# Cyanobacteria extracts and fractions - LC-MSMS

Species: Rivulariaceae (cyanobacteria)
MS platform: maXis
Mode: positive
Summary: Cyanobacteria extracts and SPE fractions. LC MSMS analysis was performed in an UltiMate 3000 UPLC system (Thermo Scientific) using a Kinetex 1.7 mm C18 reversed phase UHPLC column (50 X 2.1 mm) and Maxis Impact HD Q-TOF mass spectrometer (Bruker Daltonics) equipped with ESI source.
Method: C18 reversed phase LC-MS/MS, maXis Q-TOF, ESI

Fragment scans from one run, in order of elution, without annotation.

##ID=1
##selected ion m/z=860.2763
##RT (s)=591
281.0342;3.8
299.0466;6.8
355.0579;7.6
415.0243;3.0
721.2014;5.3
723.2059;3.1
856.1703;12.5
857.1766;100.0
857.3954;3.4
858.1844;65.0

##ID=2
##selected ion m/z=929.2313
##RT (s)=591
223.0499;7.7
284.9966;9.5
299.0497;19.3
300.0490;6.3
301.0473;10.4
355.0622;49.7
356.0626;26.0
357.0576;21.4
359.0206;14.1
360.0196;13.8
361.0197;8.6
371.0907;16.3
372.0926;11.5
373.0881;7.1
429.0838;15.3
430.0798;16.0
431.0799;11.5
929.2313;100.0

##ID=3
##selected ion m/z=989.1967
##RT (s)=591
299.0466;8.2
300.0495;4.0
355.0624;8.9
356.0584;4.1
357.0561;6.2
359.0287;6.4
429.0821;4.4
855.2165;4.6
929.2312;59.8
930.2373;35.8
931.2233;36.3
932.2262;32.9
933.1831;13.7
933.2281;19.2
934.1696;4.0
934.2216;6.6
987.2083;4.2
989.2021;100.0

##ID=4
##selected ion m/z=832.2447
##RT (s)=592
147.0403;7.4
149.0196;13.0
167.0324;13.0
221.0660;16.7
225.0255;14.4
239.0785;37.9
240.0794;9.1
281.0379;16.9
284.9969;13.4
299.0491;53.3
300.0501;13.9
355.0605;100.0
356.0614;32.8
357.0587;18.0
359.0191;19.8
360.0205;7.6
415.0293;19.1
429.0821;12.6

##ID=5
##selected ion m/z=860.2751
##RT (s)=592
167.0302;2.3
225.0236;2.3
299.0533;2.3
355.0620;6.5
534.9714;2.5
856.1808;11.7
856.5876;2.8
857.1753;100.0
858.1802;55.0

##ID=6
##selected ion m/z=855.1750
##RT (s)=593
223.0450;3.3
225.0233;1.7
225.0460;1.8
284.9984;2.1
299.0530;2.1
300.0500;1.8
355.0659;3.5
356.0595;1.8
357.0581;2.3
358.0538;2.2
361.0178;2.3
415.0322;1.8
430.0797;1.7
519.1044;1.9
520.0942;2.9
795.2109;1.8
853.1744;11.4
855.1772;100.0

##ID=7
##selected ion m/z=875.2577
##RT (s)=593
167.0330;8.2
221.0665;13.6
225.0267;12.0
239.0766;19.1
281.0386;16.6
299.0480;42.5
300.0505;9.6
301.0459;8.0
341.0049;6.5
355.0606;100.0
356.0614;36.6
357.0567;11.6
359.0202;17.6
373.0743;7.4
415.0305;13.7
418.9886;7.9
429.0787;13.3
503.1005;9.4

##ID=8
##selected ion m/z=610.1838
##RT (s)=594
73.0108;7.9
149.0196;15.9
167.0327;14.6
221.0654;18.9
239.0778;37.3
240.0809;7.2
266.9846;14.3
281.0379;11.9
284.9965;31.3
285.9972;8.3
299.0498;31.4
300.0501;9.3
355.0606;100.0
356.0613;29.9
357.0585;18.3
400.9769;9.4
415.0309;7.7
418.9884;14.1

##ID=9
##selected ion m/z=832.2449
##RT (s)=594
149.0199;13.8
167.0328;13.8
221.0670;19.5
225.0250;13.5
239.0789;39.4
240.0801;8.7
281.0378;16.6
284.9965;9.9
299.0485;46.5
300.0499;16.1
355.0606;100.0
356.0611;37.1
357.0592;19.7
359.0198;19.3
360.0187;8.2
415.0298;17.5
429.0838;13.5
503.1025;7.7

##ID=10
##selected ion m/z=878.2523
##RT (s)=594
147.0395;9.8
149.0202;13.7
167.0331;14.4
221.0652;20.1
225.0258;9.6
239.0795;22.1
281.0385;14.1
284.9948;9.3
299.0498;43.4
301.0472;14.3
355.0601;100.0
356.0607;52.7
357.0583;32.6
359.0216;17.7
360.0219;12.0
361.0171;11.8
415.0314;15.9
429.0831;10.8

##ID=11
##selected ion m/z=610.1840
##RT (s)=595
73.0107;9.3
149.0195;16.8
167.0322;15.0
221.0667;21.7
239.0785;35.8
240.0797;8.8
266.9846;15.1
281.0374;14.6
284.9965;36.8
285.9970;10.9
299.0488;39.6
300.0493;9.7
355.0605;100.0
356.0611;33.9
357.0587;18.7
400.9774;9.4
415.0296;9.5
418.9888;12.5

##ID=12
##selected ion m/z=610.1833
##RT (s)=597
73.0106;8.5
149.0195;16.8
167.0323;14.0
221.0658;20.4
239.0781;36.6
240.0788;8.5
266.9842;14.9
281.0370;15.4
284.9960;36.1
285.9967;9.2
299.0491;36.2
300.0494;11.0
355.0601;100.0
356.0610;35.7
357.0580;19.0
400.9778;10.5
415.0294;10.1
418.9882;13.6

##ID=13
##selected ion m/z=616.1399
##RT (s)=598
149.0197;20.3
167.0325;17.6
239.0782;30.7
240.0790;27.9
241.0750;26.0
284.9967;20.0
285.9965;17.1
286.9931;32.7
299.0482;20.8
300.0497;21.9
301.0472;33.0
302.0487;18.2
355.0592;28.5
356.0603;54.9
357.0580;93.7
358.0583;73.4
359.0558;27.7
616.1393;100.0

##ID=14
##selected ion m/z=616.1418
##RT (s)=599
167.0313;22.5
223.0632;23.5
239.0783;31.2
240.0790;27.1
241.0769;39.9
284.9981;27.2
285.9981;32.5
286.9952;40.1
299.0493;28.0
300.0492;20.9
301.0466;35.2
302.0478;21.9
355.0602;33.4
356.0603;66.8
357.0580;95.7
358.0592;100.0
359.0569;28.8
616.1386;53.6

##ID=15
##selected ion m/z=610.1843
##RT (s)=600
73.0104;11.3
149.0195;17.6
167.0325;17.3
221.0664;22.9
239.0784;39.7
240.0801;8.5
266.9846;15.2
281.0378;14.0
284.9963;39.8
285.9971;10.4
299.0495;37.0
300.0497;11.0
355.0603;100.0
356.0608;32.3
357.0582;18.2
400.9786;10.6
415.0312;9.4
418.9881;13.5

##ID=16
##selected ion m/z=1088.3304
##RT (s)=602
237.0619;53.4
238.0624;14.6
239.0774;11.3
284.9994;11.2
299.0482;35.7
300.0498;10.0
355.0601;100.0
356.0623;38.0
357.0595;23.1
359.0185;34.1
360.0219;10.2
371.0921;45.9
372.0929;10.5
373.0851;12.2
429.0839;39.7
430.0837;13.4
431.0794;15.4
445.1141;21.4

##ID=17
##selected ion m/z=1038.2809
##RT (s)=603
149.0190;11.9
167.0308;14.1
221.0653;21.8
225.0254;21.5
239.0782;59.5
281.0377;19.8
284.9946;13.3
299.0484;64.5
300.0505;16.2
341.0086;14.6
355.0617;100.0
356.0631;26.8
357.0556;12.3
359.0186;30.2
360.0190;16.0
415.0296;24.7
429.0832;29.8
430.0824;12.3

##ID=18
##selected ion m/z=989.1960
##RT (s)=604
167.0323;3.3
221.0652;1.9
239.0790;2.4
299.0502;3.6
300.0464;2.0
301.0540;1.7
355.0599;8.1
356.0623;4.2
357.0601;3.1
416.0243;1.8
475.0041;1.9
490.0431;1.7
491.0476;2.5
550.0164;2.0
855.2122;1.7
929.2296;2.1
930.2294;1.9
989.1970;100.0

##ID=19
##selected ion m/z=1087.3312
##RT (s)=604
237.0629;52.6
281.0360;10.6
284.9966;11.2
299.0495;36.7
300.0496;10.7
341.0096;10.3
355.0602;100.0
356.0613;26.6
357.0570;14.6
359.0193;30.8
360.0196;9.7
371.0929;40.6
372.0923;13.7
373.0833;9.5
415.0310;9.8
429.0830;34.2
430.0821;15.6
445.1141;18.5

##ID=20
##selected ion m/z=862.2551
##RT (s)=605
223.0456;19.0
237.0643;25.7
238.0611;7.5
281.0380;9.8
284.9978;15.0
297.0697;11.6
299.0490;25.4
355.0605;100.0
356.0610;25.0
357.0583;12.1
359.0203;28.1
371.0925;49.8
372.0909;19.6
373.0818;10.0
429.0817;24.5
430.0829;10.3
445.1149;9.2
862.2534;18.0

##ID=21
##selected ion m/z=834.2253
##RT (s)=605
223.0451;32.6
225.0266;11.9
281.0368;13.2
284.9966;15.9
297.0695;12.5
299.0493;48.0
300.0493;13.0
355.0601;100.0
356.0610;33.9
357.0584;21.7
359.0188;25.1
360.0193;8.7
371.0917;36.5
372.0915;14.3
373.0854;8.4
429.0820;18.6
430.0812;7.5
445.1154;8.8

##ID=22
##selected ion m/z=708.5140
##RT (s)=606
439.1980;12.5
440.2028;5.6
495.2612;80.2
496.2681;23.1
497.2751;4.3
551.3251;100.0
552.3292;35.2
553.3312;4.6
607.3911;95.1
608.3948;39.1
609.3929;6.2
610.4012;2.1
663.4531;68.9
664.4576;33.0
665.4578;8.3
708.5158;2.0

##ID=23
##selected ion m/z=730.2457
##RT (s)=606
237.0626;27.1
238.0631;8.4
311.0780;2.0
685.4368;46.8
686.4409;100.0
687.4440;32.5
688.4504;4.6
704.4468;2.0

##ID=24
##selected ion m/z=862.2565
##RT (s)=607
223.0459;16.3
237.0629;44.1
238.0638;9.8
281.0370;11.7
284.9965;14.7
299.0496;31.8
300.0493;8.3
341.0080;9.0
355.0609;100.0
356.0607;28.6
357.0596;15.1
359.0202;27.2
371.0923;33.0
372.0932;13.1
429.0840;22.5
430.0831;9.6
445.1134;11.9
862.2543;8.5

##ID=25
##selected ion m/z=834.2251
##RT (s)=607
223.0459;35.6
225.0251;10.4
281.0370;14.9
284.9966;15.2
297.0688;12.2
299.0497;42.8
300.0498;12.9
355.0609;100.0
356.0605;31.9
357.0587;21.8
359.0211;20.9
360.0197;6.7
371.0930;38.6
372.0930;13.7
373.0845;11.3
429.0828;21.1
430.0817;7.1
445.1139;7.5

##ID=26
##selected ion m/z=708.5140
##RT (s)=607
383.1336;3.0
439.1981;14.9
440.2014;4.1
495.2623;90.0
496.2664;30.2
497.2709;7.0
551.3271;100.0
552.3303;40.0
553.3361;6.4
607.3916;96.4
608.3951;43.8
609.3979;4.7
663.4547;75.5
664.4584;42.6
665.4604;8.3
708.5142;2.1

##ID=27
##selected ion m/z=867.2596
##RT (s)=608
223.0454;12.7
237.0627;59.7
238.0632;10.9
281.0380;10.2
284.9963;13.3
299.0492;33.1
300.0508;10.9
355.0607;100.0
356.0603;39.3
357.0588;24.8
359.0184;27.3
360.0203;10.8
371.0926;32.9
372.0940;14.1
373.0876;12.0
429.0844;26.5
430.0829;12.3
445.1165;9.3

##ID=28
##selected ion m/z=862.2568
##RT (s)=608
223.0463;14.8
237.0628;42.4
281.0381;9.4
284.9964;16.6
299.0500;31.7
300.0505;8.6
341.0075;9.0
355.0610;100.0
356.0612;32.6
357.0593;14.3
359.0196;30.7
360.0195;8.5
371.0928;35.8
372.0942;10.6
373.0864;7.9
429.0835;26.1
430.0833;8.9
445.1147;10.1

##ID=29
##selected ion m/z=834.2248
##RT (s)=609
223.0458;32.5
225.0266;9.7
281.0372;13.9
284.9964;16.8
297.0699;10.1
299.0496;40.5
300.0507;11.4
355.0607;100.0
356.0611;32.4
357.0594;17.7
359.0193;21.6
360.0201;7.2
371.0926;37.5
372.0936;13.5
373.0851;7.4
429.0835;18.4
430.0842;6.3
445.1148;8.9

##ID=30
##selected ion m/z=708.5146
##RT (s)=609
439.1992;17.7
440.2073;3.2
495.2629;90.4
496.2661;28.7
497.2736;3.9
551.3273;100.0
552.3322;39.9
553.3312;7.2
607.3909;96.0
608.3953;41.3
609.3965;8.4
663.4555;71.2
664.4597;32.5
665.4611;10.2

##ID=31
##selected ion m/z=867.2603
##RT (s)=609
223.0457;14.9
237.0627;58.6
238.0637;14.3
281.0375;13.3
284.9964;16.4
299.0497;35.6
300.0497;12.0
341.0077;10.5
355.0609;100.0
356.0614;37.3
357.0592;26.2
359.0196;30.3
360.0201;10.0
371.0933;32.2
372.0937;13.9
429.0825;21.2
430.0836;12.2
445.1147;9.6

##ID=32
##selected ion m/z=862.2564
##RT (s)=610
223.0458;14.6
237.0623;56.1
238.0637;10.2
281.0372;11.1
284.9962;16.5
299.0494;36.2
300.0509;7.6
341.0079;10.9
355.0608;100.0
356.0616;29.6
357.0580;12.9
359.0193;31.2
360.0204;8.1
371.0926;32.9
372.0929;11.1
429.0831;24.6
430.0829;8.5
445.1143;9.8

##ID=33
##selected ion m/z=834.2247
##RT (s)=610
223.0459;28.0
224.0469;8.1
225.0257;10.7
281.0373;11.8
284.9962;16.2
297.0705;9.2
299.0495;39.0
300.0500;11.8
355.0605;100.0
356.0610;34.2
357.0587;17.8
359.0199;21.9
371.0921;30.6
372.0936;11.3
373.0843;7.4
429.0807;15.9
430.0845;7.3
445.1141;8.3

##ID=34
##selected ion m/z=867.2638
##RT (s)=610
223.0455;13.1
237.0625;62.4
238.0633;13.2
281.0372;10.7
284.9969;14.3
299.0495;34.6
300.0510;10.0
355.0606;100.0
356.0616;35.9
357.0588;24.9
359.0197;30.9
360.0204;10.4
371.0923;29.7
372.0936;13.9
373.0870;11.2
429.0829;23.5
430.0828;11.8
445.1142;9.7

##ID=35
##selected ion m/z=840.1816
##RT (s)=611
223.0454;13.7
286.9938;5.3
299.0484;9.7
300.0458;4.1
301.0485;12.0
355.0609;24.5
356.0611;16.7
357.0563;22.9
358.0591;6.6
359.0186;6.2
361.0178;7.3
371.0948;8.1
372.0931;8.3
373.0841;5.7
375.0825;5.2
431.0810;5.6
837.2036;4.1
840.1823;100.0

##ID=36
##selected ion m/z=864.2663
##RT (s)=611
223.0457;16.7
237.0624;68.9
238.0634;14.9
281.0374;12.4
284.9956;15.5
299.0495;37.2
300.0493;9.7
341.0071;12.7
355.0610;100.0
356.0616;36.9
357.0587;21.0
359.0190;32.5
360.0199;11.9
371.0930;32.2
372.0947;12.3
429.0829;23.5
430.0827;10.1
445.1141;9.8

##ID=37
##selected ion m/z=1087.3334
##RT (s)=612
237.0624;53.3
238.0623;13.6
239.0777;12.8
281.0380;12.0
284.9967;10.7
299.0493;35.2
355.0611;100.0
356.0610;30.8
357.0584;20.2
359.0207;34.8
360.0202;10.6
371.0930;41.9
372.0926;14.5
373.0869;11.0
429.0827;40.5
430.0839;15.9
431.0823;11.8
445.1131;16.3

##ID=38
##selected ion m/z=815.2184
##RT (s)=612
147.0410;8.5
149.0195;17.0
167.0349;8.6
221.0665;26.1
225.0251;13.9
239.0797;35.3
281.0366;14.1
284.9967;18.3
299.0500;44.2
341.0062;8.6
344.9708;11.8
355.0609;100.0
356.0602;26.9
357.0593;14.8
359.0187;19.6
360.0157;8.6
415.0322;7.8
418.9950;8.8

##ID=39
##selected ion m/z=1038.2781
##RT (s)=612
149.0189;16.9
167.0326;16.6
221.0674;22.0
225.0244;23.0
239.0786;48.1
281.0378;21.4
284.9954;12.2
299.0491;62.5
300.0496;14.3
341.0079;11.7
355.0601;100.0
356.0607;34.2
357.0593;19.9
359.0187;31.1
415.0289;19.2
429.0813;27.1
430.0850;12.4
503.1046;10.7

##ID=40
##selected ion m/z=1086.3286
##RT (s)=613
223.0450;11.3
237.0624;56.7
238.0629;10.1
239.0776;9.9
281.0375;12.5
284.9969;10.7
299.0494;29.3
341.0089;11.7
355.0603;100.0
356.0607;32.5
357.0583;19.6
359.0195;32.5
371.0927;42.8
372.0936;14.0
429.0820;38.3
430.0845;14.1
431.0819;10.5
445.1140;17.2

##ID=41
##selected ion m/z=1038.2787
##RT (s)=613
149.0197;15.8
167.0323;15.5
221.0660;23.9
225.0245;24.9
239.0782;52.3
281.0378;22.7
284.9960;12.3
299.0492;66.7
300.0507;15.6
341.0066;13.8
355.0609;100.0
356.0618;32.7
357.0583;22.4
359.0186;36.5
360.0191;12.1
415.0308;19.3
429.0820;27.4
503.1027;12.2

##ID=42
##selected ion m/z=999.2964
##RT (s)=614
223.0466;13.3
281.0378;8.4
284.9960;11.1
297.0681;9.0
299.0489;26.6
300.0503;9.0
341.0081;8.5
355.0604;100.0
356.0609;32.1
357.0599;18.3
359.0198;32.4
360.0177;11.1
371.0919;45.8
372.0943;16.0
373.0862;11.6
429.0817;36.6
430.0838;14.9
445.1130;17.1

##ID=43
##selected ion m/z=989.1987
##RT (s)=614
168.0332;1.0
223.0483;1.1
299.0404;1.1
355.0610;1.6
416.0252;1.4
474.9847;1.0
475.9935;1.1
490.0562;1.4
491.0462;1.5
563.0742;1.0
989.1982;100.0

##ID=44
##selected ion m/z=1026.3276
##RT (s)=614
239.0796;10.8
355.0572;12.7
359.0189;12.7
467.0995;41.0
468.0961;9.3
507.0901;32.2
508.0927;8.6
541.1191;100.0
542.1193;53.3
543.1200;34.9
581.1126;12.2
582.1102;10.2
615.1393;32.3
616.1410;19.7
617.1384;14.7
1022.2236;19.8
1023.2195;63.3
1024.2234;49.3

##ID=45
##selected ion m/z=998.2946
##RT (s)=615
223.0459;15.3
281.0368;9.5
284.9962;14.5
297.0694;8.2
299.0493;38.0
300.0501;9.6
341.0067;11.7
355.0599;100.0
356.0611;32.4
357.0584;21.0
359.0193;39.6
360.0194;11.1
371.0921;52.1
372.0927;17.6
373.0865;10.6
429.0813;36.9
430.0830;15.9
445.1146;19.2

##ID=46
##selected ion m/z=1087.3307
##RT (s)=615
237.0626;56.5
238.0629;12.1
239.0766;11.9
281.0376;9.8
284.9959;11.8
299.0497;36.9
341.0090;9.7
355.0600;100.0
356.0609;35.5
357.0587;20.7
359.0190;31.1
360.0193;11.7
371.0923;41.7
372.0937;13.0
373.0898;10.4
429.0815;37.4
430.0843;14.2
445.1128;17.1

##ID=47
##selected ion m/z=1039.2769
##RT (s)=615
149.0201;16.0
167.0325;16.7
221.0661;25.6
225.0250;26.4
239.0780;51.8
281.0373;22.5
284.9970;13.9
299.0477;70.4
300.0494;21.2
341.0082;15.1
355.0600;100.0
356.0602;35.8
357.0580;20.2
359.0184;39.9
360.0205;12.6
415.0296;22.1
429.0818;24.6
430.0842;12.8

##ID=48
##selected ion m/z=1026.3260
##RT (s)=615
239.0784;13.0
299.0484;19.5
355.0597;20.1
429.0794;12.6
467.0985;30.6
468.0981;15.7
507.0906;26.1
508.0887;14.1
541.1182;100.0
542.1202;50.1
543.1160;31.7
581.1137;12.5
615.1385;26.1
616.1415;17.0
617.1403;12.8
1022.2243;13.8
1023.2175;27.7
1024.2180;11.9

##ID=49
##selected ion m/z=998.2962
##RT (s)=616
223.0456;13.4
281.0379;9.6
284.9956;12.5
299.0497;30.2
300.0502;8.6
341.0084;9.5
355.0607;100.0
356.0617;32.2
357.0597;17.4
359.0193;30.3
360.0192;9.2
371.0925;44.9
372.0937;16.7
373.0878;9.3
429.0828;36.6
430.0838;14.6
431.0804;9.9
445.1150;17.9

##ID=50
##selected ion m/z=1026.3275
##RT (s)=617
299.0494;17.5
355.0620;17.6
359.0206;9.5
429.0800;10.2
433.0697;11.3
467.0973;26.7
468.0948;9.8
507.0922;29.1
508.0926;10.6
541.1193;100.0
542.1207;50.8
543.1167;27.6
544.1201;13.0
615.1380;24.5
616.1417;17.0
617.1374;13.0
1023.2255;18.3
1024.2257;10.6

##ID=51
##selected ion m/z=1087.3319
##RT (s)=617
223.0448;11.5
237.0626;58.1
238.0629;11.2
239.0763;10.6
284.9973;9.7
299.0499;29.4
300.0508;10.0
355.0612;100.0
356.0605;29.4
357.0593;17.5
359.0200;32.0
360.0217;10.5
361.0182;11.0
371.0931;42.8
372.0936;13.1
429.0835;37.5
430.0836;16.6
445.1159;19.0

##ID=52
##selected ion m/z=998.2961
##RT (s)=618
223.0458;15.7
281.0378;9.3
284.9963;15.2
297.0702;7.8
299.0499;33.2
341.0084;10.9
355.0609;100.0
356.0617;34.2
357.0591;17.5
359.0202;36.3
360.0200;10.7
371.0927;42.0
372.0930;15.0
373.0885;10.5
429.0823;32.4
430.0851;13.8
431.0818;8.1
445.1143;17.0

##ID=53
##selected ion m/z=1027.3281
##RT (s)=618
239.0767;8.6
299.0485;10.7
355.0587;10.0
429.0826;8.0
433.0702;10.3
467.0958;23.0
468.1013;10.0
507.0908;19.5
541.1195;100.0
542.1189;29.7
543.1169;28.4
544.1172;8.8
581.1089;10.0
615.1392;23.5
616.1417;15.5
617.1408;10.3
618.1380;7.5
1024.2290;16.9

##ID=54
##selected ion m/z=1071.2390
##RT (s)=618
433.0713;12.2
467.0978;30.3
468.1001;13.5
507.0916;31.5
508.0929;12.5
541.1191;100.0
542.1217;53.5
543.1191;31.8
544.1161;13.2
581.1130;16.4
582.1161;11.1
615.1392;30.2
616.1408;15.1
1003.2507;82.5
1004.2541;71.2
1005.2524;61.1
1006.2505;27.7
1007.2465;18.3

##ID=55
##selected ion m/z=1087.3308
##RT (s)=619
223.0460;9.9
237.0624;62.2
238.0645;11.4
239.0763;9.7
281.0372;11.0
284.9976;12.2
299.0500;32.5
355.0616;100.0
356.0620;29.7
357.0587;23.3
359.0208;32.1
360.0216;13.2
371.0929;46.3
372.0928;14.1
373.0834;9.0
429.0822;40.9
430.0838;11.0
445.1169;14.0

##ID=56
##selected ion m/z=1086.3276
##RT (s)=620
237.0628;58.4
238.0638;10.9
284.9963;10.6
299.0495;32.7
341.0082;11.0
355.0611;100.0
356.0612;29.5
357.0596;19.8
359.0193;32.1
360.0219;10.8
371.0924;38.9
372.0947;11.3
373.0868;10.3
429.0833;33.6
430.0840;13.6
445.1131;14.7
1083.1913;15.1
1084.1951;11.3

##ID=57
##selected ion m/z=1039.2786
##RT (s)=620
147.0400;11.1
149.0196;18.2
167.0322;20.6
221.0662;30.6
225.0249;22.3
239.0784;63.4
240.0795;10.9
281.0370;25.6
284.9976;11.9
299.0490;70.6
300.0504;20.5
355.0602;100.0
356.0598;34.0
357.0632;15.8
359.0183;42.2
360.0193;16.8
415.0298;23.1
429.0818;33.3

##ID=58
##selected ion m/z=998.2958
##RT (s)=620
223.0455;16.5
281.0361;9.5
284.9969;10.3
297.0680;11.9
299.0498;38.2
300.0471;12.9
355.0594;100.0
356.0599;57.0
357.0603;23.4
359.0177;32.7
371.0942;51.5
372.0955;15.6
373.0875;17.0
415.0283;12.0
429.0815;42.5
430.0809;13.3
445.1137;23.7
503.1035;10.1

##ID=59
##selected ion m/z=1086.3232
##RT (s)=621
223.0461;16.0
237.0621;48.4
238.0632;10.5
239.0739;11.9
281.0395;10.2
299.0496;37.5
341.0092;11.8
355.0604;100.0
356.0616;21.9
357.0586;17.9
359.0196;28.4
371.0909;40.7
372.0918;15.8
429.0812;41.8
430.0839;11.9
1082.2312;13.6
1083.2362;19.9
1084.1982;11.5

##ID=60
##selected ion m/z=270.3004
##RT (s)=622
102.0972;3.3
184.1824;3.9
186.1992;22.7
226.2343;19.7
268.2505;4.8
270.3008;100.0

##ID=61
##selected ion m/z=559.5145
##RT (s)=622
209.0116;3.7
559.5175;100.0

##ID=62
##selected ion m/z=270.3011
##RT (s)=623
184.1828;4.8
186.2006;32.2
187.2083;3.5
226.2327;16.1
227.2346;6.5
230.1248;3.2
268.2463;6.1
270.3008;100.0

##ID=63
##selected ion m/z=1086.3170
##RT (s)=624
221.0675;9.2
237.0618;45.7
239.0780;9.4
299.0517;23.4
355.0595;100.0
356.0591;16.7
357.0557;17.9
359.0197;22.3
371.0910;30.7
372.0963;10.5
373.0818;9.4
429.0805;29.6
430.0822;16.5
445.1231;10.5
1082.2103;18.2
1083.2174;40.4
1084.1849;22.3
1084.2417;13.1

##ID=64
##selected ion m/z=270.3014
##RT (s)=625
102.0979;3.6
184.1822;4.0
186.1979;23.0
187.2059;3.9
226.2396;15.6
270.3018;100.0

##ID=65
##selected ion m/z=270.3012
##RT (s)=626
139.0829;4.1
186.1997;31.3
187.2075;6.2
226.2345;12.8
254.2345;3.9
268.2474;8.6
270.3005;100.0

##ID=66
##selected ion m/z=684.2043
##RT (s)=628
149.0198;19.3
167.0324;22.7
221.0659;22.4
225.0254;33.8
239.0785;43.9
284.9963;18.4
299.0486;29.8
341.0079;39.4
343.0035;12.6
355.0596;67.4
356.0598;18.1
357.0599;12.5
359.0194;100.0
360.0196;33.5
361.0176;24.4
429.0818;57.5
430.0830;30.6
431.0820;15.8

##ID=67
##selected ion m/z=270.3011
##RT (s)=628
102.0954;3.4
184.1849;4.2
186.2006;27.8
187.2044;8.0
226.2340;27.6
227.2354;5.3
268.2445;3.7
270.3014;100.0

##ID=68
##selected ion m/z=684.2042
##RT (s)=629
73.0104;12.2
147.0403;11.6
149.0191;21.2
167.0324;22.5
221.0667;23.0
225.0249;39.7
239.0781;44.4
284.9958;23.8
299.0502;28.6
341.0068;36.3
355.0605;66.4
356.0603;20.1
359.0194;100.0
360.0199;33.5
361.0163;20.5
429.0824;55.5
430.0836;24.0
431.0814;15.7

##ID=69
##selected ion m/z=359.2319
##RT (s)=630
191.9582;5.3
359.2315;100.0

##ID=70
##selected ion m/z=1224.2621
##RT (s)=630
223.0445;13.5
239.0769;12.0
284.9948;20.2
299.0491;35.9
300.0469;13.4
355.0602;100.0
356.0633;32.9
357.0587;25.9
359.0215;22.7
360.0179;20.2
371.0902;42.7
372.0953;15.2
373.0930;15.6
429.0842;40.2
430.0811;18.3
445.1129;16.3
446.1118;14.5
503.1003;12.1

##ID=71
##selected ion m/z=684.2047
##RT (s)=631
149.0199;20.9
167.0317;21.4
221.0665;22.3
225.0249;38.7
239.0785;40.0
284.9961;22.2
299.0487;26.3
341.0085;37.9
342.0087;11.7
355.0609;60.4
356.0620;20.8
357.0588;11.2
359.0194;100.0
360.0200;30.8
361.0187;18.7
429.0832;65.0
430.0835;28.9
431.0798;14.7

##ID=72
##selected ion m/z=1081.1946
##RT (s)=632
134.9935;3.2
237.0677;3.4
299.0461;3.9
478.9501;3.2
521.1118;7.9
522.1091;3.7
541.1160;10.9
595.1329;5.7
615.1349;3.9
921.1268;4.3
922.1234;3.1
1017.2656;19.2
1018.2720;21.9
1019.2609;11.4
1020.2820;4.1
1021.2487;3.6
1079.2412;19.1
1081.1912;100.0

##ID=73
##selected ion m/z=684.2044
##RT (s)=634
149.0196;22.5
167.0331;16.4
221.0665;21.7
225.0255;36.7
239.0777;39.5
240.0794;10.1
281.0362;13.8
284.9966;17.7
299.0477;20.4
341.0077;31.0
342.0072;11.8
355.0602;48.3
356.0600;16.7
359.0194;100.0
360.0186;26.8
361.0164;17.7
429.0812;52.4
430.0841;17.4

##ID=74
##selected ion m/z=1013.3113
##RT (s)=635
223.0455;12.7
237.0623;49.5
238.0631;13.5
281.0359;9.5
284.9964;10.7
299.0492;29.7
341.0072;13.4
355.0603;100.0
356.0622;27.3
357.0590;15.0
359.0183;36.6
360.0192;16.7
371.0915;36.6
372.0901;13.6
429.0818;39.1
430.0834;12.6
431.0830;12.1
445.1134;11.1
